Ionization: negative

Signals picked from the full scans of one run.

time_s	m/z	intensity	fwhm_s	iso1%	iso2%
381	678.260	2.9e1	9	-	-
381	592.139	2.6e1	7	-	-
382	179.108	3.7e2	5	-	-
382	453.217	3.5e2	4	28	-
382	223.099	2.4e2	6	18	-
382	1139.328	9.9e1	5	58	-
382	553.131	8.5e1	9	-	-
382	666.080	7.6e1	7	-	-
382	135.119	7.3e1	4	-	-
382	663.084	7.0e1	7	-	-
382	133.015	5.9e1	4	-	-
382	671.091	5.7e1	7	-	-
382	397.029	5.3e1	6	-	-
382	203.058	3.8e1	5	-	-
382	625.089	3.7e1	7	-	-
382	353.042	3.6e1	5	-	-
382	115.004	3.5e1	4	-	-
382	434.035	3.4e1	5	-	-
382	633.276	3.4e1	6	-	-
382	743.038	3.2e1	11	-	-
382	115.922	3.0e1	44	-	-
382	411.206	2.8e1	5	-	-
383	723.264	5.5e1	5	-	-
383	687.193	3.3e1	10	-	-
384	629.269	4.4e2	6	40	-
384	691.270	3.2e2	6	41	-
384	675.273	2.6e2	5	44	-
384	162.895	9.8e1	252	-	-
384	647.283	5.7e1	8	-	-
384	632.270	4.3e1	8	-	-
384	685.184	3.8e1	5	-	-
385	631.278	1.5e2	6	-	-
385	248.942	2.6e1	50	-	-
390	601.279	2.7e1	7	-	-
393	146.900	4.2e1	118	-	-
394	158.896	3.7e1	16	-	-
395	225.115	4.8e1	11	-	-
395	605.348	2.5e1	16	-	-
396	179.109	1.2e2	6	-	-
396	223.100	9.4e1	11	-	-
396	603.342	5.1e1	10	-	-
397	179.111	1.1e2	9	-	-
397	339.114	7.8e1	5	27	-
397	116.929	6.0e1	58	-	-
397	395.034	5.3e1	5	-	-
397	351.041	3.1e1	6	-	-
397	466.996	3.0e1	5	-	-
397	397.037	2.7e1	8	-	-
397	464.990	2.5e1	6	-	-
398	164.898	4.7e1	40	-	-
400	599.268	3.4e1	6	-	-
400	693.255	2.8e1	10	-	-
401	661.258	1.7e2	7	35	-
401	617.271	5.5e1	6	-	-
401	161.898	3.4e1	8	-	-
401	142.900	2.6e1	9	-	-
401	631.248	2.5e1	7	-	-
402	144.902	2.7e1	13	-	-
403	158.895	4.3e1	50	-	-
403	629.273	2.7e1	7	-	-
406	115.921	3.1e1	26	-	-
408	156.896	5.3e1	202	-	-
408	482.151	3.4e1	6	-	-
408	365.129	3.2e1	6	-	-
408	601.275	2.5e1	16	-	-
409	164.899	4.8e1	13	-	-
410	481.139	8.5e1	8	-	-
410	645.261	6.0e1	12	-	-
411	619.272	2.6e1	10	-	-
413	613.237	2.9e1	6	-	-
414	631.253	1.0e2	4	40	-
414	160.894	6.9e1	77	-	-
414	691.267	6.5e1	8	-	-
414	569.250	5.6e1	5	-	-
414	587.257	4.1e1	5	-	-
423	618.259	4.4e1	9	-	-
423	143.900	2.6e1	7	-	-
424	618.248	6.1e1	11	-	-
424	164.896	4.2e1	18	-	-
424	479.123	2.9e1	7	-	-
424	707.298	2.9e1	11	-	-
424	144.900	2.9e1	33	-	-
428	161.895	4.4e1	159	-	-
429	205.126	8.5e1	7	-	-
429	249.114	7.8e1	7	-	-
429	421.050	4.6e1	6	-	-
431	365.128	4.8e1	8	-	-
439	160.897	5.4e1	14	-	-
440	613.295	4.6e1	6	-	-
443	393.113	2.6e1	5	-	-
445	143.901	2.8e1	10	-	-
453	659.243	3.2e1	10	-	-
453	707.306	2.8e1	7	-	-
456	144.897	2.5e1	15	-	-
464	160.894	5.9e1	32	-	-
471	160.896	5.8e1	11	-	-
476	164.897	4.3e1	153	-	-
484	563.120	3.5e1	7	-	-
484	475.118	3.4e1	9	-	-
484	565.119	2.9e1	6	-	-
485	562.110	3.3e1	7	-	-
487	158.895	3.8e1	62	-	-
495	159.897	5.3e1	8	-	-
500	144.899	2.6e1	64	-	-
506	159.896	5.3e1	62	-	-
519	146.902	3.4e1	27	-	-
520	158.895	3.8e1	74	-	-
524	160.894	5.8e1	88	-	-
524	161.896	3.4e1	23	-	-
543	630.989	2.5e1	5	-	-
544	530.089	9.3e1	7	-	-
544	635.021	5.9e1	12	24	60
544	160.897	4.6e1	11	-	-
551	293.180	1.1e2	8	18	-
551	221.154	4.1e1	12	-	-
551	146.899	3.4e1	34	-	-
564	144.899	2.7e1	8	-	-
571	395.251	3.4e1	10	-	-
576	368.978	5.5e1	9	-	-
578	368.984	5.1e1	7	-	-
579	160.894	4.5e1	49	-	-
586	161.896	3.2e1	98	-	-
591	144.901	2.7e1	12	-	-
604	146.903	2.8e1	21	-	-
605	158.894	2.6e1	18	-	-
611	160.894	4.5e1	52	-	-
624	158.895	2.8e1	21	-	-
651	146.899	2.8e1	36	-	-
664	156.894	2.5e1	22	-	-
667	164.896	2.5e1	53	-	-
673	160.892	3.4e1	11	-	-
674	162.893	5.3e1	8	-	-
675	159.893	3.1e1	7	-	-
690	160.894	3.1e1	48	-	-
694	146.903	2.7e1	10	-	-
705	265.153	5.7e1	14	21	-
705	159.896	3.0e1	27	-	-
717	156.897	2.8e1	80	-	-
721	159.897	2.9e1	7	-	-
722	162.893	5.1e1	7	-	-
731	160.893	2.8e1	43	-	-
739	162.895	3.9e1	20	-	-
755	117.930	2.8e1	15	-	-
756	486.288	2.7e1	23	-	-
759	485.288	8.8e1	19	-	-
761	162.894	3.7e1	61	-	-
769	159.893	2.5e1	18	-	-
776	311.174	2.7e1	12	-	-
780	485.286	3.2e1	23	-	-
787	311.177	2.7e1	12	-	-
793	518.972	3.7e1	14	-	-
795	518.963	3.4e1	11	-	-
800	162.897	2.8e1	47	-	-
801	117.928	2.8e1	32	-	-
807	309.180	2.9e1	10	-	-
823	162.894	3.0e1	21	-	-
828	100.935	3.8e1	90	-	-
843	485.295	2.7e1	6	-	-
857	112.986	2.6e1	20	-	-
870	655.429	1.0e2	5	42	-
906	713.188	6.2e1	20	-	-
909	162.897	2.8e1	17	-	-
909	714.199	2.7e1	19	-	-
910	117.929	5.1e1	37	-	-
911	485.284	2.5e1	16	-	-
913	593.163	2.4e1	14	-	-
918	457.315	3.8e1	8	-	-
918	325.188	2.7e1	13	-	-
919	116.927	2.5e2	153	-	-
919	593.156	2.8e1	8	-	-
920	162.895	3.3e1	35	-	-
922	927.249	3.8e1	14	-	-
924	715.183	3.0e1	12	-	-
924	325.189	2.6e1	4	-	-
924	114.936	2.5e1	53	-	-
926	714.196	4.3e1	52	-	-
931	485.291	2.6e1	11	-	-
933	713.191	8.5e1	62	-	-
933	927.254	3.2e1	11	-	-
935	926.239	8.4e1	20	-	-
937	182.989	2.5e1	19	-	-
938	593.163	2.6e1	16	-	-
940	925.243	1.2e2	69	63	-
945	355.166	5.3e1	5	-	-
946	1001.289	3.0e1	5	-	-
948	926.240	7.0e1	32	-	-
952	715.183	2.8e1	9	-	-
960	725.440	3.8e1	6	-	-
969	182.992	4.9e1	27	-	-
974	117.928	6.4e1	59	-	-
976	425.367	2.4e1	9	33	-
983	201.861	2.6e1	39	-	-
985	926.243	3.7e1	12	-	-
985	199.853	3.5e1	15	-	-
986	100.934	1.7e2	132	-	-
987	116.189	2.7e1	30	-	-
993	115.919	4.5e2	154	-	-
995	200.860	8.7e1	60	-	-
1002	144.924	2.5e1	8	-	-
1004	199.853	2.6e1	26	-	-
